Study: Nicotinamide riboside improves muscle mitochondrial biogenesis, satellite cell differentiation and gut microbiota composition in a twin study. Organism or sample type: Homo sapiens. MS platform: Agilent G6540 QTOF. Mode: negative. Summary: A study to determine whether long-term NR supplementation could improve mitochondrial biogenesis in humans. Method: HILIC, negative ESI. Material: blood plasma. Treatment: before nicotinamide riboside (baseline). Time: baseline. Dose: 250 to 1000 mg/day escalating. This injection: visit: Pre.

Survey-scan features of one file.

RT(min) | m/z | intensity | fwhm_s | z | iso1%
11.52 | 911.011 | 9.3e2 | 47 | - | -
11.52 | 894.995 | 8.7e2 | 5 | - | -
11.52 | 1009.016 | 8.2e2 | 8 | - | -
11.53 | 592.999 | 1.3e3 | 28 | - | -
11.53 | 484.993 | 1.3e3 | 23 | - | -
11.53 | 364.999 | 1.0e3 | 6 | - | -
11.53 | 272.999 | 8.7e2 | 8 | - | -
11.54 | 563.004 | 1.3e3 | 10 | - | -
11.54 | 716.995 | 1.1e3 | 19 | - | -
11.54 | 845.004 | 1.0e3 | 67 | - | -
11.54 | 863.008 | 9.6e2 | 22 | - | -
11.54 | 830.996 | 8.6e2 | 5 | - | -
11.55 | 871.004 | 1.0e3 | 53 | - | -
11.55 | 284.994 | 9.1e2 | 6 | - | -
11.56 | 550.999 | 1.3e3 | 29 | - | -
11.56 | 594.998 | 1.1e3 | 29 | - | -
11.56 | 763.006 | 9.9e2 | 5 | - | -
11.56 | 879.010 | 9.0e2 | 18 | - | -
11.56 | 223.001 | 8.9e2 | 17 | - | -
11.56 | 939.007 | 8.6e2 | 23 | - | -
11.57 | 647.000 | 1.3e3 | 73 | - | -
11.57 | 665.001 | 1.3e3 | 56 | - | -
11.57 | 386.993 | 1.3e3 | 18 | - | -
11.57 | 542.998 | 1.2e3 | 23 | - | -
11.57 | 752.998 | 1.1e3 | 6 | - | -
11.57 | 480.993 | 9.9e2 | 6 | - | -
11.57 | 242.988 | 9.6e2 | 15 | - | -
11.57 | 995.006 | 8.3e2 | 27 | - | -
11.58 | 656.999 | 1.3e3 | 36 | - | -
11.58 | 598.998 | 1.3e3 | 17 | - | -
11.58 | 602.997 | 1.1e3 | 50 | - | -
11.58 | 394.996 | 1.1e3 | 4 | - | -
11.58 | 402.999 | 1.1e3 | 6 | - | -
11.58 | 474.991 | 1.1e3 | 18 | - | -
11.58 | 893.007 | 9.7e2 | 54 | - | -
11.58 | 759.005 | 9.4e2 | 6 | - | -
11.58 | 777.011 | 9.3e2 | 9 | - | -
11.59 | 352.991 | 1.2e3 | 6 | - | -
11.59 | 383.000 | 1.1e3 | 13 | - | -
11.60 | 624.999 | 1.2e3 | 59 | - | -
11.60 | 717.007 | 1.0e3 | 5 | - | -
11.60 | 811.003 | 9.6e2 | 48 | - | -
11.60 | 869.007 | 9.2e2 | 46 | - | -
11.61 | 819.005 | 1.0e3 | 31 | - | -
11.61 | 855.005 | 1.0e3 | 57 | - | -
11.61 | 250.993 | 9.6e2 | 5 | - | -
11.61 | 891.006 | 9.2e2 | 23 | - | -
11.62 | 695.005 | 1.2e3 | 7 | - | -
11.62 | 677.004 | 1.1e3 | 12 | - | -
11.62 | 795.013 | 1.0e3 | 7 | - | -
11.62 | 278.989 | 9.7e2 | 15 | - | -
11.62 | 894.995 | 8.7e2 | 7 | - | -
11.62 | 859.007 | 8.4e2 | 21 | - | -
11.63 | 494.993 | 1.3e3 | 23 | - | -
11.63 | 643.000 | 1.3e3 | 19 | - | -
11.63 | 320.999 | 1.1e3 | 6 | - | -
11.63 | 474.999 | 1.1e3 | 9 | - | -
11.63 | 991.004 | 8.7e2 | 7 | - | -
11.63 | 837.010 | 8.7e2 | 2 | - | -
11.63 | 998.997 | 8.3e2 | 5 | - | -
11.64 | 398.996 | 1.2e3 | 50 | - | -
11.64 | 290.988 | 1.2e3 | 6 | - | -
11.64 | 889.005 | 1.0e3 | 35 | - | -
11.64 | 853.005 | 9.3e2 | 43 | - | -
11.64 | 861.011 | 8.4e2 | 19 | - | -
11.65 | 525.002 | 1.3e3 | 5 | - | -
11.65 | 362.993 | 1.3e3 | 42 | - | -
11.65 | 614.998 | 1.3e3 | 60 | - | -
11.65 | 544.992 | 1.2e3 | 6 | - | -
11.65 | 682.999 | 1.2e3 | 35 | - | -
11.65 | 346.997 | 1.1e3 | 4 | - | -
11.65 | 879.001 | 9.5e2 | 12 | - | -
11.65 | 304.995 | 9.0e2 | 10 | - | -
11.65 | 987.009 | 8.7e2 | 17 | - | -
11.66 | 402.992 | 1.1e3 | 6 | - | -
11.66 | 723.000 | 1.0e3 | 7 | - | -
11.66 | 927.017 | 9.1e2 | 4 | - | -
11.66 | 1173.018 | 8.4e2 | 5 | - | -
11.67 | 274.992 | 1.2e3 | 6 | - | -
11.67 | 386.990 | 1.2e3 | 5 | - | -
11.67 | 568.995 | 1.2e3 | 6 | - | -
11.67 | 687.004 | 1.2e3 | 24 | - | -
11.67 | 849.003 | 1.1e3 | 30 | - | -
11.67 | 812.991 | 1.0e3 | 2 | - | -
11.67 | 330.992 | 1.0e3 | 6 | - | -
11.67 | 590.990 | 9.5e2 | 7 | - | -
11.68 | 454.994 | 1.3e3 | 7 | - | -
11.68 | 366.995 | 1.2e3 | 32 | - | -
11.68 | 296.995 | 1.2e3 | 4 | - | -
11.68 | 783.006 | 1.1e3 | 83 | - | -
11.68 | 785.003 | 1.1e3 | 14 | - | -
11.68 | 250.994 | 1.1e3 | 7 | - | -
11.68 | 328.995 | 9.6e2 | 8 | - | -
11.69 | 320.995 | 1.0e3 | 6 | - | -
11.69 | 997.006 | 9.9e2 | 13 | - | -
11.69 | 786.996 | 9.7e2 | 9 | - | -
11.69 | 933.007 | 9.4e2 | 34 | - | -
11.70 | 462.998 | 1.3e3 | 29 | - | -
11.70 | 713.001 | 1.2e3 | 28 | - | -
11.70 | 667.004 | 1.2e3 | 17 | - | -
11.70 | 380.994 | 1.2e3 | 12 | - | -
11.70 | 512.998 | 1.2e3 | 26 | - | -
11.70 | 486.993 | 1.1e3 | 4 | - | -
11.70 | 354.990 | 1.1e3 | 4 | - | -
11.70 | 791.004 | 1.1e3 | 57 | - | -
11.70 | 352.992 | 1.0e3 | 4 | - | -
11.70 | 949.008 | 1.0e3 | 27 | - | -
11.70 | 336.986 | 9.7e2 | 6 | - | -
11.70 | 837.006 | 9.1e2 | 6 | - | -
11.71 | 448.995 | 1.2e3 | 19 | - | -
11.71 | 334.992 | 1.2e3 | 20 | - | -
11.71 | 392.994 | 1.2e3 | 6 | - | -
11.71 | 446.992 | 1.1e3 | 6 | - | -
11.71 | 775.006 | 1.0e3 | 43 | 1 | 56
11.71 | 945.006 | 9.8e2 | 32 | - | -
11.71 | 810.999 | 9.7e2 | 9 | - | -
11.71 | 806.996 | 9.4e2 | 7 | - | -
11.71 | 759.004 | 9.3e2 | 7 | - | -
11.71 | 929.006 | 8.6e2 | 21 | - | -
11.72 | 461.001 | 1.3e3 | 6 | - | -
11.72 | 715.003 | 1.2e3 | 34 | - | -
11.72 | 418.989 | 1.2e3 | 6 | - | -
11.72 | 258.999 | 1.2e3 | 32 | - | -
11.72 | 827.002 | 9.9e2 | 27 | - | -
11.73 | 420.992 | 1.3e3 | 3 | - | -
11.73 | 640.994 | 1.3e3 | 20 | - | -
11.73 | 782.996 | 9.6e2 | 4 | - | -
11.74 | 638.998 | 1.1e3 | 19 | - | -
11.74 | 895.006 | 1.1e3 | 54 | - | -
11.74 | 754.996 | 1.1e3 | 11 | - | -
11.74 | 513.005 | 1.0e3 | 6 | - | -
11.74 | 1033.993 | 9.1e2 | 21 | - | -
11.75 | 492.995 | 9.9e2 | 5 | - | -
11.75 | 1003.013 | 9.4e2 | 54 | - | -
11.75 | 841.007 | 8.5e2 | 25 | - | -
11.75 | 803.001 | 8.3e2 | 11 | - | -
11.76 | 544.998 | 1.3e3 | 22 | - | -
11.76 | 765.000 | 1.2e3 | 35 | - | -
11.76 | 402.995 | 1.1e3 | 5 | - | -
11.76 | 747.009 | 1.1e3 | 6 | - | -
11.76 | 721.000 | 1.0e3 | 21 | - | -
11.76 | 997.010 | 9.8e2 | 9 | - | -
11.76 | 707.009 | 9.8e2 | 6 | - | -
11.76 | 937.005 | 9.1e2 | 65 | - | -
11.76 | 607.004 | 8.8e2 | 4 | - | -
11.76 | 250.993 | 8.6e2 | 13 | - | -
11.77 | 761.005 | 1.2e3 | 44 | - | -
11.77 | 348.992 | 1.2e3 | 12 | - | -
11.77 | 799.003 | 1.1e3 | 35 | - | -
11.77 | 569.003 | 9.8e2 | 3 | - | -
11.77 | 862.998 | 8.5e2 | 5 | - | -
11.78 | 354.993 | 1.3e3 | 15 | - | -
11.78 | 577.001 | 1.2e3 | 8 | - | -
11.78 | 767.008 | 1.2e3 | 17 | - | -
11.78 | 851.001 | 1.0e3 | 21 | - | -
11.78 | 768.996 | 9.2e2 | 6 | - | -
11.78 | 304.995 | 8.4e2 | 9 | - | -
11.79 | 498.998 | 1.3e3 | 22 | - | -
11.79 | 338.992 | 1.2e3 | 10 | - | -
11.79 | 372.995 | 1.1e3 | 3 | - | -
11.79 | 542.991 | 1.1e3 | 4 | - | -
11.79 | 504.995 | 1.1e3 | 3 | - | -
11.79 | 556.996 | 1.1e3 | 20 | - | -
11.79 | 352.990 | 1.1e3 | 7 | - | -
11.79 | 674.998 | 1.1e3 | 9 | - | -
11.79 | 248.998 | 9.8e2 | 20 | - | -
11.79 | 915.006 | 9.1e2 | 19 | - | -
11.81 | 817.004 | 1.1e3 | 29 | - | -
11.81 | 763.003 | 1.1e3 | 15 | - | -
11.81 | 907.008 | 9.5e2 | 19 | - | -
11.81 | 247.000 | 8.9e2 | 9 | - | -
11.81 | 753.000 | 8.8e2 | 4 | - | -
11.81 | 811.011 | 8.6e2 | 12 | - | -
11.82 | 448.993 | 1.2e3 | 5 | - | -
11.82 | 789.004 | 1.2e3 | 49 | - | -
11.82 | 779.003 | 1.1e3 | 64 | - | -
11.82 | 364.992 | 1.1e3 | 6 | - | -
11.82 | 797.005 | 1.0e3 | 18 | - | -
11.82 | 823.006 | 1.0e3 | 39 | - | -
11.82 | 258.996 | 9.3e2 | 4 | - | -
11.82 | 328.996 | 8.5e2 | 5 | - | -
11.83 | 719.002 | 1.2e3 | 85 | - | -
11.83 | 280.985 | 1.1e3 | 8 | - | -
11.83 | 733.007 | 1.1e3 | 35 | - | -
11.83 | 260.998 | 9.2e2 | 34 | - | -
11.84 | 298.996 | 1.3e3 | 34 | - | -
11.84 | 726.999 | 1.1e3 | 11 | - | -
11.84 | 746.999 | 9.8e2 | 6 | - | -
11.84 | 807.007 | 9.1e2 | 14 | - | -
11.84 | 794.996 | 8.6e2 | 6 | - | -
11.84 | 947.001 | 8.4e2 | 12 | - | -
11.85 | 342.988 | 1.3e3 | 10 | - | -
11.85 | 576.996 | 1.3e3 | 4 | - | -
11.85 | 404.993 | 1.2e3 | 6 | - | -
11.85 | 551.001 | 9.0e2 | 7 | - | -
11.85 | 812.999 | 8.8e2 | 9 | - | -
11.85 | 891.008 | 8.6e2 | 18 | - | -
11.85 | 1015.004 | 8.6e2 | 20 | - | -
11.85 | 1017.014 | 8.4e2 | 11 | - | -
11.86 | 745.001 | 1.2e3 | 61 | - | -
